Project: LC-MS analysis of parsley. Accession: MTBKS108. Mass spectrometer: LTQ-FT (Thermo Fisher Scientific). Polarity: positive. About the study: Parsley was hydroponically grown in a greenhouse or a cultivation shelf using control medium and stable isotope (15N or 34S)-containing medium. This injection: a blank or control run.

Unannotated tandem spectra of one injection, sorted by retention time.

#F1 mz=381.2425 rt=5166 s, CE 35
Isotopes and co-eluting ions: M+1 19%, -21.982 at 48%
> (167.0152 1)
> (233.2821 1)
> (237.2392 2)
> (267.3228 1)
> (279.1254 2)
> (293.3232 1)
> (321.2927 2)
> (323.1005 4)
> (337.2527 1)
> (352.8191 2)
> (363.3034 100)

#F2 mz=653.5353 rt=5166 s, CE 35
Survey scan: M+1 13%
> (323.2371 6)
> (381.1630 4)
> (389.4348 5)
> (403.4032 7)
> (407.0439 4)
> (453.3880 6)
> (523.3245 8)
> (543.7632 5)
> (581.9045 4)
> (589.3089 5)
> (593.6398 4)
> (597.5721 9)
> (609.2984 4)
> (610.0120 4)
> (612.0573 7)
> (635.0235 40)
> (635.7218 100)
> (636.7177 5)

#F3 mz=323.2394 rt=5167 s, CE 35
> (120.9582 16)
> (135.1216 12)
> (147.0534 14)
> (149.0689 10)
> (157.1871 14)
> (169.0587 16)
> (170.9981 14)
> (183.0782 37)
> (185.1921 10)
> (197.2130 19)
> (227.0944 10)
> (245.1846 28)
> (263.2267 11)
> (265.2016 24)
> (267.2966 10)
> (277.0679 16)
> (305.1985 100)
> (308.1137 11)

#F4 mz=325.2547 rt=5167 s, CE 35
> (116.9185 2)
> (123.1364 2)
> (131.0041 2)
> (143.1237 3)
> (157.0636 3)
> (171.0571 5)
> (185.1857 2)
> (201.0825 2)
> (207.2096 2)
> (243.3043 2)
> (247.2907 9)
> (267.0771 3)
> (268.2032 30)
> (269.2513 100)
> (279.2028 3)
> (289.2719 3)
> (297.1718 2)
> (307.2538 40)

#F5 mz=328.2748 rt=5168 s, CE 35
> (95.0378 2)
> (111.1157 3)
> (116.8712 3)
> (128.9995 3)
> (143.1393 2)
> (155.0983 2)
> (156.0151 3)
> (213.0236 3)
> (214.1115 4)
> (227.0852 3)
> (227.9878 3)
> (249.2133 6)
> (250.2668 6)
> (282.2708 5)
> (292.3239 4)
> (299.3022 2)
> (300.3185 2)
> (310.2931 100)

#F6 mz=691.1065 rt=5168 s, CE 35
> (255.3139 27)
> (351.2300 33)
> (388.4733 31)
> (436.4066 52)
> (444.4199 23)
> (536.6893 32)
> (552.9243 26)
> (554.4465 26)
> (560.2355 26)
> (564.7438 35)
> (601.3789 25)
> (602.2856 34)
> (646.0186 24)
> (649.5917 25)
> (659.2167 49)
> (672.7472 100)
> (673.5529 55)
> (675.4204 34)

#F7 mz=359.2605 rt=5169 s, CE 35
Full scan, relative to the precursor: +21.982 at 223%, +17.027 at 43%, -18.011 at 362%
> (134.9427 2)
> (149.1019 2)
> (150.9181 3)
> (184.0676 2)
> (202.2256 5)
> (225.0790 2)
> (247.2367 4)
> (251.1481 17)
> (265.2766 12)
> (271.1937 2)
> (285.3014 4)
> (313.3748 6)
> (317.2032 2)
> (318.0024 4)
> (323.3018 2)
> (332.0510 2)
> (335.8051 2)
> (341.3586 100)

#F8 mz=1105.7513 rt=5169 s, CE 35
> (678.6881 16)
> (833.7032 33)
> (873.1797 20)
> (881.4673 59)
> (974.9436 14)
> (1001.1473 17)
> (1062.2139 71)
> (1087.0897 100)
> (1090.5194 15)

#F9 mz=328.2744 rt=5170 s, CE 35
> (94.9720 2)
> (129.0845 2)
> (130.9893 2)
> (143.1219 4)
> (155.0802 2)
> (214.1678 5)
> (227.1628 3)
> (228.2157 4)
> (249.1781 3)
> (250.3036 5)
> (267.7778 3)
> (282.2831 7)
> (286.8139 3)
> (292.2688 5)
> (299.0635 3)
> (300.2042 2)
> (309.3772 25)
> (310.2738 100)

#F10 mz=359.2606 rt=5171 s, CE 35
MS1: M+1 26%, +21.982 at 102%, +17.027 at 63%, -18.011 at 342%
> (135.0316 3)
> (159.1890 1)
> (202.0718 2)
> (203.1696 2)
> (241.1842 1)
> (247.2223 6)
> (251.2852 16)
> (265.2045 8)
> (303.6885 1)
> (315.2465 3)
> (316.9871 2)
> (323.3187 7)
> (338.7176 1)
> (340.4091 68)
> (341.3071 100)
> (342.1951 2)
> (343.1096 2)
> (349.7945 2)

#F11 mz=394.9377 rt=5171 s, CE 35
> (150.9785 2)
> (197.2041 2)
> (237.2356 2)
> (294.2113 3)
> (302.2983 7)
> (307.1988 3)
> (333.7465 4)
> (335.3868 3)
> (336.9575 6)
> (341.3428 4)
> (348.2681 100)
> (349.3829 25)
> (351.1978 5)
> (352.1739 2)
> (353.7980 5)
> (367.3789 3)
> (376.2963 18)
> (377.3429 44)

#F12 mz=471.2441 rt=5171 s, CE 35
> (176.9213 10)
> (194.9827 5)
> (217.9774 66)
> (220.0487 4)
> (369.2897 6)
> (370.4523 9)
> (384.1412 7)
> (415.2967 5)
> (425.2640 7)
> (430.0897 100)
> (435.2152 7)
> (439.3681 4)
> (446.5488 9)
> (447.4077 16)
> (448.0865 7)
> (450.3878 5)
> (452.5330 16)
> (453.3701 30)
